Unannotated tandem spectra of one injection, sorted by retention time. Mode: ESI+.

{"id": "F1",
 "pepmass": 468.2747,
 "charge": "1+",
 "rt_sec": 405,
 "mz": [69.0701,81.0700,95.0856,109.1013,167.0791,218.0788,234.0740,236.0888,252.0848,255.1717,325.2142,396.2144,397.2172,432.2511,450.2618,451.2650,468.2711],
 "I": [42,23,37,22,67,63,42,40,20,36,20,200,30,35,967,175,999]}

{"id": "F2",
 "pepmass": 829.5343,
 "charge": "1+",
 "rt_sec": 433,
 "mz": [184.0735,325.1774,326.1808,366.2040,426.2616,427.2648,829.5298],
 "I": [81,999,126,49,673,109,35]}

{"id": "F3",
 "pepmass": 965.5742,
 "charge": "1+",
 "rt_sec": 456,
 "mz": [133.1013,355.2242,356.2275,481.2924,482.2979,507.2717,508.2751],
 "I": [21,194,21,999,135,898,153]}

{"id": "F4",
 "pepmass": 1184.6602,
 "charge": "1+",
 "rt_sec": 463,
 "mz": [272.1348,273.0818,288.1659,385.2184,387.2342,413.2132,441.2443,463.2893,485.2700,523.2864,664.3652,716.3594,747.4021,925.5329,1140.6672,1156.6615,1157.6639,1184.6570],
 "I": [31,22,21,156,25,67,25,54,31,23,22,23,38,58,33,107,46,999]}

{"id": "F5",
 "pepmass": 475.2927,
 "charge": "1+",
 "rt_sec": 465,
 "mz": [236.0894,434.2664,435.2697,475.2958],
 "I": [105,999,186,54]}

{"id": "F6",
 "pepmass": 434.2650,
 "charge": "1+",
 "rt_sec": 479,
 "mz": [69.0701,95.0856,109.1013,156.1022,200.0919,214.1077,215.1115,236.0895,237.0928,287.2007,415.2994,434.2665],
 "I": [27,22,21,22,41,33,21,999,66,33,25,659]}

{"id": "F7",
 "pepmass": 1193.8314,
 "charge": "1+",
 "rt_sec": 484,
 "mz": [100.1120,200.1645,210.1488,211.1521,228.1593,229.1626,328.2115,428.2640,455.3112,555.3632,682.4619,683.4653],
 "I": [270,156,999,56,421,24,131,22,45,80,247,46]}

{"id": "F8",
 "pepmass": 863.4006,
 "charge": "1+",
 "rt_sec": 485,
 "mz": [378.0498,392.0663,398.1416,424.1293,434.1128,438.1442,448.1284,451.1166,465.1318,469.1906,593.2310,595.2466,596.2501,623.2778,648.2853,666.2961,667.2992,680.3112],
 "I": [147,509,198,479,408,214,486,590,234,191,171,680,162,189,570,999,276,179]}

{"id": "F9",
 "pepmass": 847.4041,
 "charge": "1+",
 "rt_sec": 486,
 "mz": [322.0604,336.0042,350.0559,392.0665,393.0692,419.1768,424.1292,433.1906,434.1133,448.1292,449.1319,451.1160,462.1443,485.1855,593.2301,633.3481,650.3013,651.3658],
 "I": [83,110,130,869,83,330,510,77,246,999,158,124,101,103,133,283,129,109]}

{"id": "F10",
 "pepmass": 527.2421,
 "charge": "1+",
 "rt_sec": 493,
 "mz": [60.0447,270.2792,282.2795,287.0298,296.0662,300.2892,410.1263,412.1418,413.1492,414.1571,415.1646,416.1714,428.1365,448.2014,456.1922,486.2147,504.2258,527.2411],
 "I": [539,221,233,999,236,407,170,319,536,308,991,213,198,274,310,547,372,304]}

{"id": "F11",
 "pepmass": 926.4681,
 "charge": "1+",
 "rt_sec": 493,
 "mz": [107.0492,135.0804,161.0960,173.0961,191.1067,229.0686,241.0685,273.0584,325.1797,404.2165,430.2325,440.1524,456.2483,474.2589,475.2613,908.4984],
 "I": [30,304,24,113,333,104,24,93,43,26,27,23,34,999,335,66]}

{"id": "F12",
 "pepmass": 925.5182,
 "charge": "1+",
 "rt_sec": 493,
 "mz": [135.0805,161.1325,173.0962,191.1068,229.0686,273.0585,408.1632,430.2330,440.1524,456.2480,474.2589,475.2616,512.2100,530.2211,906.4861,907.4881,908.4974,925.5120],
 "I": [114,29,40,129,87,86,27,28,50,32,999,134,34,34,30,37,55,51]}

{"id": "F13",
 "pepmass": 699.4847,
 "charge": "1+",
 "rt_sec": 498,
 "mz": [100.1120,200.1645,210.1488,211.1522,228.1594,229.1626,328.2115,455.3112,555.3632,659.2866,682.4621,683.4653],
 "I": [341,185,999,70,467,31,135,42,65,113,138,33]}

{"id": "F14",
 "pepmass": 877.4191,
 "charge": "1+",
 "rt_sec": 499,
 "mz": [336.0761,364.0715,392.0659,392.1391,412.1568,438.1446,448.1286,465.1319,483.2067,605.2306,607.2465,609.2612,610.2645,637.2927,662.3007,663.3036,680.3104,681.3134],
 "I": [115,224,280,126,210,582,579,685,228,116,206,667,152,195,437,105,999,242]}

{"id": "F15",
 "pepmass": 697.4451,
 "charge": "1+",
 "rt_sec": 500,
 "mz": [100.1121,101.1155,200.1646,210.1489,211.1523,214.1802,224.1645,225.1678,228.1595,229.1629,242.1750,243.1783,328.2112,342.2274,415.1942,569.3792,570.3834,697.4483],
 "I": [173,13,48,211,36,20,101,19,100,16,48,9,14,23,12,16,10,999]}

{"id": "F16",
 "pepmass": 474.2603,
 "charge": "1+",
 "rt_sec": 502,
 "mz": [62.9820,77.9688,171.9980,173.0059,190.0838,214.0815,229.0685,241.0684,268.1284,273.0584,274.0617,402.2010,403.2087,404.2168,430.2323,434.2662,456.2483,474.2587],
 "I": [62,17,18,36,52,29,197,54,15,179,11,15,28,35,44,31,59,999]}

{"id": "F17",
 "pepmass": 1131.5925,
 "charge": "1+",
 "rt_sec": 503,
 "mz": [410.1408,412.1568,430.1672,465.1317,484.2141,485.2205,501.2174,502.2246,525.2411,609.2623,697.3130,769.3854,841.4426,842.4459,869.4747,912.4933,913.4962,1131.5822],
 "I": [102,508,170,198,598,104,213,433,262,151,196,198,472,136,167,999,344,854]}

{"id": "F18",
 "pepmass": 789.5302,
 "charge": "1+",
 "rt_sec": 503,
 "mz": [60.0810,86.0964,124.9998,184.0734,185.0770,186.0778,507.2769,789.5318],
 "I": [12,49,26,579,52,18,20,999]}

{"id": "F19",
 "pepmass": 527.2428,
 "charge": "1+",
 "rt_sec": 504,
 "mz": [60.0447,287.0298,296.0661,300.2896,382.1313,410.1273,412.1416,413.1496,414.1571,415.1648,416.1720,428.1367,448.2004,451.1528,456.1915,486.2148,504.2260,527.2427],
 "I": [272,999,277,180,160,170,249,560,287,939,201,160,247,142,366,507,373,410]}

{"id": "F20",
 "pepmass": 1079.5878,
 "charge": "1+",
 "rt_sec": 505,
 "mz": [135.0805,227.0834,364.0718,412.1569,421.1420,438.1441,440.1888,448.1281,453.1869,465.1319,466.1349,609.2609,610.2643,637.2930,662.3015,680.3106,681.3134,882.4830],
 "I": [218,155,75,277,76,137,90,80,78,654,79,958,168,283,73,999,192,73]}

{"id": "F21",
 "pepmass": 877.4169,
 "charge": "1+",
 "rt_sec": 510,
 "mz": [336.0761,364.0719,392.0661,412.1567,421.1417,438.1444,448.1285,449.1335,465.1318,483.2062,607.2458,609.2610,610.2646,637.2926,662.3010,663.3047,680.3105,681.3135],
 "I": [103,181,428,215,108,503,574,100,625,209,155,709,176,197,384,107,999,279]}

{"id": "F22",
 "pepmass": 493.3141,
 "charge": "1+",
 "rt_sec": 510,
 "mz": [87.0441,236.0895,283.2632,380.2183,381.2260,407.2767,408.2865,434.2667,451.3203,452.2768,453.2803,493.3132],
 "I": [24,200,31,45,20,222,29,89,28,883,155,999]}

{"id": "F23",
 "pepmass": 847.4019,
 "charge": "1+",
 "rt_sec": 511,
 "mz": [184.0736,336.0038,350.0558,378.0500,392.0665,393.0694,424.1290,434.1133,438.1435,448.1291,449.1320,451.1164,453.1962,485.1857,487.1523,581.2300,593.2309,650.3011],
 "I": [81,119,106,81,887,113,450,262,66,999,159,192,67,88,119,60,180,160]}

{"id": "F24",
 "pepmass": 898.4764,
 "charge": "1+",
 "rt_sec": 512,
 "mz": [398.1416,412.1584,465.1318,470.1992,484.2150,486.2578,487.1989,488.2086,502.2250,511.2256,525.2413,609.2609,680.3114,683.2983,827.4286,828.4327,855.4608,898.4812],
 "I": [636,779,494,742,632,352,305,428,418,305,279,619,585,297,846,277,313,999]}

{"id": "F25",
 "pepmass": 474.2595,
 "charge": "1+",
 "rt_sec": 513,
 "mz": [62.9820,77.9688,171.9982,173.0061,190.0840,214.0817,229.0687,230.0724,241.0686,268.1287,273.0586,402.2018,403.2087,404.2167,430.2327,434.2665,456.2488,474.2591],
 "I": [67,16,16,36,45,26,196,10,47,16,178,15,25,36,42,39,55,999]}

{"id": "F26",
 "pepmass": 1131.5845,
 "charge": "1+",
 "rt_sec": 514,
 "mz": [410.1412,412.1570,430.1675,465.1318,484.2144,485.2202,501.2176,502.2249,525.2412,609.2636,697.3134,769.3856,841.4429,842.4456,869.4754,912.4940,913.4970,1131.5823],
 "I": [120,574,187,247,648,128,235,452,279,142,203,199,449,138,172,999,353,849]}

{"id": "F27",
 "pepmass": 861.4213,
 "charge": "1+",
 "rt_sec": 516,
 "mz": [336.0050,336.0763,364.0717,392.0665,392.1382,393.0692,438.1449,439.1476,448.1292,449.1332,465.1319,467.2117,476.1606,499.2020,607.2468,608.2509,621.2601,664.3166],
 "I": [86,114,172,707,67,72,614,74,999,154,190,59,97,95,194,69,64,140]}

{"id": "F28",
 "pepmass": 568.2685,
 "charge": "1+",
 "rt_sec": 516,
 "mz": [170.1542,287.0300,296.0663,382.1310,410.1246,412.1414,413.1492,414.1572,415.1651,416.1716,428.1370,448.2004,456.1924,486.2149,504.2263,522.2359,527.2418,528.2450],
 "I": [161,825,183,141,151,248,420,264,999,232,157,313,340,746,617,153,843,162]}

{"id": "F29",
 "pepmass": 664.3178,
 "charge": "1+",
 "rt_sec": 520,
 "mz": [311.0443,336.0762,364.0718,392.0656,392.1393,420.0968,438.1447,439.1469,448.1284,449.1070,465.1319,476.1607,495.2668,499.2019,593.2390,607.2466,608.2521,621.2620],
 "I": [122,294,297,110,111,110,999,130,206,111,456,162,150,131,141,296,129,159]}

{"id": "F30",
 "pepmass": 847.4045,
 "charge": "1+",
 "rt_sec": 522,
 "mz": [184.0735,392.0664,419.1765,424.1290,425.1313,433.1926,434.1135,438.1442,448.1290,451.1164,462.1451,485.1831,579.3013,593.2313,607.3330,633.3478,650.3008,651.3615],
 "I": [228,563,557,743,126,122,370,151,738,267,122,155,222,298,453,999,178,484]}

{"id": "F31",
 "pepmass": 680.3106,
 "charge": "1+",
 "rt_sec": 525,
 "mz": [270.0423,288.0526,336.0764,364.0716,412.1570,421.1418,438.1441,440.1893,442.2039,447.1191,448.1277,465.1319,466.1346,483.2064,609.2614,610.2644,637.2927,680.3105],
 "I": [106,83,92,139,376,151,242,126,111,121,97,999,123,99,925,222,290,487]}

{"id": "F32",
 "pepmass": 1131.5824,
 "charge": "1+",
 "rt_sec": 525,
 "mz": [412.1570,430.1674,440.1888,465.1316,484.2144,485.2195,501.2180,502.2250,525.2413,609.2616,697.3129,769.3856,841.4429,842.4455,869.4750,912.4940,913.4966,1131.5820],
 "I": [589,192,125,235,647,123,232,439,257,167,192,184,503,140,165,999,329,896]}

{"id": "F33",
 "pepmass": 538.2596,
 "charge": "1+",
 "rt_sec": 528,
 "mz": [156.1379,230.0320,273.0159,312.0746,382.1302,396.1456,397.1538,400.1797,424.1788,428.2126,456.2045,457.2074,474.2153,492.2256,497.2310,498.2321,515.2423,538.2578],
 "I": [100,142,94,101,134,285,100,95,158,149,999,158,385,289,561,94,188,157]}

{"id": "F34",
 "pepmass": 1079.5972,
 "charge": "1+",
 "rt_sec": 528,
 "mz": [184.0734,364.0716,412.1571,438.1434,440.1893,448.1285,453.1916,465.1318,483.2097,609.2611,610.2652,637.2934,662.2999,680.3107,681.3119,864.4710,882.4824,883.4835],
 "I": [323,107,305,253,104,106,137,679,102,923,156,267,138,999,219,296,301,99]}

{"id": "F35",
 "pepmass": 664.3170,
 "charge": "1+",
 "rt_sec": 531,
 "mz": [100.1122,311.0446,336.0760,363.0637,364.0717,392.0659,392.1398,420.0971,438.1448,439.1476,448.1288,465.1320,476.1608,499.2018,607.2468,608.2504,621.2617,664.3115],
 "I": [91,116,257,84,274,109,141,127,999,124,221,485,145,178,332,84,124,71]}

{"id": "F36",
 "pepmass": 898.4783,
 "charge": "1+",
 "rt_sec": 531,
 "mz": [398.1415,412.1584,416.1520,465.1305,470.1991,484.2151,487.2011,488.2093,501.2192,502.2253,511.2256,525.2412,683.2970,755.3723,827.4287,828.4322,855.4588,898.4769],
 "I": [612,588,207,192,696,675,285,427,210,395,286,308,308,252,975,282,354,999]}

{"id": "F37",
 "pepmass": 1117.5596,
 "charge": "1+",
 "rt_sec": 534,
 "mz": [398.1413,412.1571,465.1321,470.1980,484.2152,488.2088,502.2257,525.2412,609.2606,683.2952,755.3684,827.4299,855.4601,898.4781,899.4799,912.4958,920.4583,1117.5651],
 "I": [179,292,191,207,278,120,187,144,146,132,165,354,126,655,222,193,141,999]}

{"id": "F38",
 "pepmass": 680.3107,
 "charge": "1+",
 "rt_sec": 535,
 "mz": [270.0424,288.0530,336.0769,364.0716,412.1570,421.1420,438.1445,440.1892,442.2041,447.1186,448.1279,465.1320,466.1348,483.2069,609.2616,610.2650,637.2933,680.3111],
 "I": [96,95,101,140,406,146,227,122,108,128,105,972,135,90,999,223,297,515]}

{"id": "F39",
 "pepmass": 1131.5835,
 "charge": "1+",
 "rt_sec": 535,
 "mz": [410.1407,412.1572,430.1678,465.1319,484.2145,485.2204,501.2177,502.2249,525.2415,609.2605,697.3137,769.3853,841.4434,842.4463,869.4755,912.4940,913.4973,1131.5822],
 "I": [119,514,181,232,594,120,206,417,277,163,187,196,467,155,162,999,335,879]}

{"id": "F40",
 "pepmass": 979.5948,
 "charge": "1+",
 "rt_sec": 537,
 "mz": [203.0526,259.0787,347.0945,365.1052,421.1312,537.3035,538.3069,699.3549,700.3578,817.5419,818.5465,979.5952],
 "I": [12,15,18,40,24,290,39,403,77,50,12,999]}

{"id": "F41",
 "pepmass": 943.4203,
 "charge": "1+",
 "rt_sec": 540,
 "mz": [135.0054,176.0319,232.0945,233.0978,412.1572,422.0767,465.1316,479.1474,609.2607,621.2617,645.2226,653.2884,673.2526,680.3103,702.2930,724.3372,734.3195,943.4195],
 "I": [37,452,999,65,80,74,92,93,112,77,54,50,37,108,45,128,150,148]}

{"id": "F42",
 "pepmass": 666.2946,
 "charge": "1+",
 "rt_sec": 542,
 "mz": [147.1170,398.1412,407.1262,412.1573,424.1288,426.1756,433.1018,434.1121,439.1586,451.1162,452.1196,465.1324,595.2465,596.2498,623.2773,624.2799,648.2855,666.2957],
 "I": [66,201,118,139,209,63,77,81,67,908,116,92,999,191,285,65,68,494]}

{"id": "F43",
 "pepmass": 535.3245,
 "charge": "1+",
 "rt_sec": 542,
 "mz": [69.0699,83.0854,87.0441,97.1012,127.0366,309.2798,363.2506,364.2540,449.2870,450.2906,475.3036,535.3240],
 "I": [10,11,130,10,37,14,63,8,361,55,18,999]}

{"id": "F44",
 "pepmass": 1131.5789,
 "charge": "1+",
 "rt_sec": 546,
 "mz": [410.1409,412.1568,430.1674,465.1317,484.2142,485.2195,501.2177,502.2248,525.2411,609.2603,697.3138,769.3854,841.4428,842.4464,869.4755,912.4937,913.4964,1131.5819],
 "I": [106,499,182,213,586,107,206,408,264,141,182,190,460,144,159,999,325,887]}

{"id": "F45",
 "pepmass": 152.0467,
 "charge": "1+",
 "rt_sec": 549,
 "mz": [78.9987,88.0042,89.0019,97.0096,98.0073,100.0142,111.0201,112.0178,115.9640,133.9746,138.9800],
 "I": [32,221,65,71,22,52,999,291,50,29,30]}

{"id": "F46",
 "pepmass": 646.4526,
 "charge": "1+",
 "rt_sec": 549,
 "mz": [161.0597,175.0754,203.0703,221.0808,249.0759,249.1483,267.0863,277.1434,295.0813,305.1383,313.0918,323.1486,351.2161,369.1542,379.2114,425.2172,425.2895,453.2847],
 "I": [226,291,759,527,363,215,178,999,210,536,188,225,234,168,782,193,221,240]}

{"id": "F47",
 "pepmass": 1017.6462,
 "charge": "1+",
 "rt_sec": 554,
 "mz": [364.0716,412.1567,421.1416,438.1445,440.1886,442.2037,448.1280,453.1840,465.1317,466.1343,483.2059,485.2232,609.2612,610.2642,637.2927,662.3006,680.3105,681.3134],
 "I": [71,248,87,166,86,71,64,58,658,71,65,58,999,161,295,72,990,178]}

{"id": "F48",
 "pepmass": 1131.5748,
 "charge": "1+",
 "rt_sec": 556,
 "mz": [412.1569,430.1677,440.1888,465.1319,484.2143,501.2179,502.2250,525.2411,607.2449,609.2599,697.3129,769.3858,841.4430,842.4470,869.4745,912.4936,913.4965,1131.5814],
 "I": [557,188,109,250,625,212,429,297,108,167,207,214,497,111,170,999,257,992]}

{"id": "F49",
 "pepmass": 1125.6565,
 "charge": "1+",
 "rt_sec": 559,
 "mz": [85.0271,91.0376,97.0270,337.2742,347.0948,365.1057,465.1318,509.1479,521.3085,525.1418,527.1580,567.1889,680.3110,683.3600,801.5471,845.4119,846.4157,1125.6548],
 "I": [14,11,14,8,50,14,11,47,58,10,13,46,8,21,25,291,64,999]}

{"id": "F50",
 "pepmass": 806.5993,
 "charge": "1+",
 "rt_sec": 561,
 "mz": [67.0544,69.0700,73.0284,81.0699,83.0855,95.0855,109.1013,146.9817,199.1329,200.1363,309.2787,310.2822,806.5953],
 "I": [49,29,39,30,24,27,65,47,999,72,879,130,64]}

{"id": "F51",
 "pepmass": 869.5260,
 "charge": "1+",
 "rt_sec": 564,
 "mz": [184.0733,400.2071,418.2169,419.1750,440.2385,454.2532,458.2482,459.2534,472.2640,565.2850,579.3004,635.3265,725.4095,726.4138,797.4675,798.4713,851.5168,869.5240],
 "I": [75,56,46,45,89,93,315,49,375,180,77,53,185,59,459,165,48,999]}

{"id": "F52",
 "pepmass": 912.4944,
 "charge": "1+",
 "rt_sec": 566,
 "mz": [410.1412,412.1570,412.2816,430.1675,440.1889,465.1318,483.2074,484.2144,485.2196,501.2177,502.2248,525.2415,697.3138,769.3860,841.4432,842.4465,869.4752,912.4940],
 "I": [239,912,140,333,145,140,157,999,206,501,694,265,200,155,623,236,221,726]}

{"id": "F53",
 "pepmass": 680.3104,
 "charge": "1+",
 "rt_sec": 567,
 "mz": [270.0421,364.0716,412.1569,421.1422,438.1444,440.1891,442.2041,447.1197,448.1276,465.1319,466.1348,483.2065,485.2228,609.2613,610.2644,637.2930,662.3004,680.3108],
 "I": [86,130,364,131,226,136,96,115,101,933,114,100,87,999,231,312,79,509]}

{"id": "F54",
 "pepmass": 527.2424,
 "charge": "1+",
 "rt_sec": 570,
 "mz": [163.0727,177.0884,207.0990,239.1253,253.1413,287.0300,296.0661,410.1264,412.1446,413.1502,414.1562,415.1648,416.1718,448.2007,456.1942,486.2159,504.2250,527.2467],
 "I": [406,999,352,98,136,385,115,71,88,208,121,374,73,127,146,185,118,133]}

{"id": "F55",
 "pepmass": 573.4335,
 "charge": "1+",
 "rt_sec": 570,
 "mz": [177.0884,178.0926,193.1200,207.0990,208.1025,223.1302,253.1408,270.2793,283.1514,301.1620,329.1931,465.3543],
 "I": [999,36,31,613,27,20,145,43,230,26,101,75]}

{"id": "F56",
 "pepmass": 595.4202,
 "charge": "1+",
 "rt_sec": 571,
 "mz": [95.0856,109.1015,194.1176,317.2087,318.2122,319.2249,398.1401,412.1585,451.1164,563.3875,595.4163],
 "I": [26,19,21,881,80,23,27,24,93,24,999]}

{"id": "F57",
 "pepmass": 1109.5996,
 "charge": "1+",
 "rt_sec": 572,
 "mz": [412.1570,430.1675,438.1423,465.1319,466.1347,483.2074,484.2148,501.2181,502.2246,609.2603,610.2618,637.2924,662.3000,680.3104,681.3125,841.4412,894.4825,912.4932],
 "I": [538,248,251,791,154,280,332,488,184,999,273,315,151,846,277,168,422,444]}

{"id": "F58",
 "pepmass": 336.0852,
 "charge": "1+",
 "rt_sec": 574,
 "mz": [95.0857,169.9743,187.9851,197.9678,211.0014,215.9799,229.9595,230.9630,233.9906,238.9960,254.0319,257.0067,280.0225,290.0534,295.0583,313.0692,314.0720,336.0851],
 "I": [31,49,84,34,94,46,999,44,138,355,49,118,126,79,308,539,54,687]}

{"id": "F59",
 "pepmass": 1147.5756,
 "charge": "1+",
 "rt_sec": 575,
 "mz": [236.0893,412.1571,413.1611,465.1317,484.2136,502.2242,609.2596,610.2625,703.2995,704.3030,718.2872,767.3698,839.4271,910.4755,928.4882,950.4684,951.4719,1147.5702],
 "I": [131,272,89,263,168,96,119,86,137,145,104,95,174,129,87,326,113,999]}

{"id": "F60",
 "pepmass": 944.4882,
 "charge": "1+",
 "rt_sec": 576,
 "mz": [236.0894,380.2196,410.1431,412.1578,434.2665,452.2769,453.2808,484.2149,498.1951,501.2180,502.2247,514.2042,515.2062,525.2432,532.2156,533.2173,926.4811,944.4923],
 "I": [300,148,85,203,203,317,116,129,71,76,80,202,84,72,326,147,83,999]}

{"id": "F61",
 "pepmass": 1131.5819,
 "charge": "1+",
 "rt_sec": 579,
 "mz": [412.1569,430.1675,465.1317,484.2141,501.2174,502.2249,525.2411,609.2612,680.3103,697.3134,769.3852,841.4426,842.4459,869.4763,912.4933,913.4959,934.4640,1131.5811],
 "I": [465,150,193,509,200,375,268,155,100,177,188,471,146,167,999,309,112,939]}

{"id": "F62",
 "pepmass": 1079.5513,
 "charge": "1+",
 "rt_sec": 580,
 "mz": [364.0717,412.1572,438.1436,448.1284,465.1318,466.1367,483.2071,484.2139,609.2615,610.2637,637.2931,662.3004,663.3080,680.3104,681.3151,708.3068,864.4399,882.4547],
 "I": [165,396,434,256,999,175,235,222,926,169,392,315,257,838,374,165,432,265]}

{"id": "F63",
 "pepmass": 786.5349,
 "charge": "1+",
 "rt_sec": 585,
 "mz": [86.0965,184.0734,241.0858,269.0809,287.0915,315.0864,333.0968,343.1539,351.1074,371.1488,379.1024,389.1592,435.1651,445.2220,463.2332,509.2380,519.2952,565.3000],
 "I": [91,999,123,201,190,287,350,161,148,185,223,255,201,355,103,88,182,111]}

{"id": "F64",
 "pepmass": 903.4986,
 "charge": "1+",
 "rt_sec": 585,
 "mz": [199.1483,267.1745,340.2271,394.2739,412.2843,418.1491,420.1652,438.1758,474.2116,492.2223,510.2333,533.2496,831.4432,867.4789,884.4943,885.4880,886.4911,903.4974],
 "I": [73,132,97,309,90,103,192,108,375,348,247,182,112,83,76,999,374,442]}

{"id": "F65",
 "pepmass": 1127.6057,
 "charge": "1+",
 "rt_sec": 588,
 "mz": [412.1569,430.1675,465.1319,483.2068,484.2145,501.2178,502.2250,609.2592,610.2671,680.3109,771.4005,824.4398,841.4435,842.4504,843.4547,845.4121,894.4842,912.4922],
 "I": [526,235,417,246,314,476,242,452,245,472,376,215,189,999,265,185,297,434]}

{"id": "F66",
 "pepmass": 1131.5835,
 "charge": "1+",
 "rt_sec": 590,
 "mz": [412.1569,430.1676,465.1318,484.2144,485.2195,501.2178,502.2247,525.2413,609.2598,697.3132,769.3856,841.4429,842.4459,869.4750,912.4936,913.4962,934.4652,1131.5812],
 "I": [471,165,217,532,113,207,389,268,150,157,168,450,117,159,999,291,108,979]}

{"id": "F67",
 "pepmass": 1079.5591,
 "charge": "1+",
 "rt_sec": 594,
 "mz": [364.0701,412.1568,438.1439,440.1891,448.1287,453.1880,465.1315,466.1351,483.2081,484.2156,609.2613,610.2639,637.2937,662.3011,680.3103,681.3136,864.4581,882.4609],
 "I": [89,302,182,107,104,94,678,89,115,90,902,200,271,112,999,301,92,150]}

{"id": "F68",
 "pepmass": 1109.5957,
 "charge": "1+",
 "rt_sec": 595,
 "mz": [412.1571,430.1673,438.1431,465.1316,483.2070,484.2145,501.2177,502.2220,609.2604,610.2634,637.2913,680.3105,681.3120,823.4311,841.4404,894.4819,895.4854,912.4915],
 "I": [687,270,255,937,272,372,647,238,999,242,311,991,227,188,194,622,197,527]}

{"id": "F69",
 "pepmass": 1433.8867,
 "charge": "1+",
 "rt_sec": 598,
 "mz": [412.1569,438.1439,465.1318,483.2069,484.2144,501.2177,502.2255,525.2410,609.2610,610.2642,637.2926,680.3104,806.4888,807.4933,1026.7074,1056.7181,1074.7281,1075.7313],
 "I": [573,175,837,178,229,148,201,194,999,148,319,841,247,211,274,225,603,206]}

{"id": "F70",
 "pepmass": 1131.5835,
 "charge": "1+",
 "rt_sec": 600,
 "mz": [412.1571,430.1671,465.1320,484.2145,485.2203,501.2179,502.2249,525.2413,609.2609,697.3118,769.3860,841.4429,842.4451,869.4748,912.4940,913.4960,934.4765,1131.5807],
 "I": [491,182,217,577,122,216,439,336,151,213,194,528,158,186,999,315,121,969]}

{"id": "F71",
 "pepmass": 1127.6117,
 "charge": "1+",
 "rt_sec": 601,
 "mz": [412.1568,413.1623,465.1319,483.2072,484.2149,501.2176,502.2245,609.2608,610.2643,680.3104,681.3140,771.4020,824.4398,841.4443,842.4495,843.4553,894.4833,912.4927],
 "I": [680,225,663,289,421,344,273,643,463,492,259,423,257,298,999,298,323,730]}

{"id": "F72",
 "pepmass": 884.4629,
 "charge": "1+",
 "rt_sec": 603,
 "mz": [384.1256,398.1456,402.1361,412.1577,456.1811,470.1991,472.2639,473.1863,474.1931,484.2151,497.2091,502.2252,525.2419,741.3519,813.4120,814.4147,841.4442,866.4439],
 "I": [558,229,264,597,447,223,384,376,443,513,296,310,254,294,999,348,399,236]}

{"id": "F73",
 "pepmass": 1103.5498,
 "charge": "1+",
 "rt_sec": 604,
 "mz": [163.0239,236.0892,384.1256,412.1575,451.1165,456.1822,465.1315,470.1994,474.1931,484.2144,609.2612,741.3546,813.4132,841.4437,884.4612,885.4635,906.4443,1103.5493],
 "I": [86,73,101,171,85,86,149,71,78,117,119,106,184,93,226,74,85,999]}

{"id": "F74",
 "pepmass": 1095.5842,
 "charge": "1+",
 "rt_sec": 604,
 "mz": [198.1126,412.1576,438.1428,451.1161,465.1317,483.2084,484.2148,501.2187,595.2439,609.2611,637.2928,666.2957,680.3104,809.4174,827.4288,880.4674,881.4705,898.4795],
 "I": [808,563,278,315,791,270,292,442,365,999,265,313,943,297,322,808,251,676]}

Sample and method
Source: Alternaria
MS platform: Q Exactive
Preparation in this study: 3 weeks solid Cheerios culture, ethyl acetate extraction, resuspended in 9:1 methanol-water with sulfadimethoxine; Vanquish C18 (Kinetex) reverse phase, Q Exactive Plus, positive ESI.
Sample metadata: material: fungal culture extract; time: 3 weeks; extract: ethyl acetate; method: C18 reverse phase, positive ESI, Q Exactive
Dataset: Chemical and Genetic Fungal Diversity
Tags: LCMS, ALTERNARIA
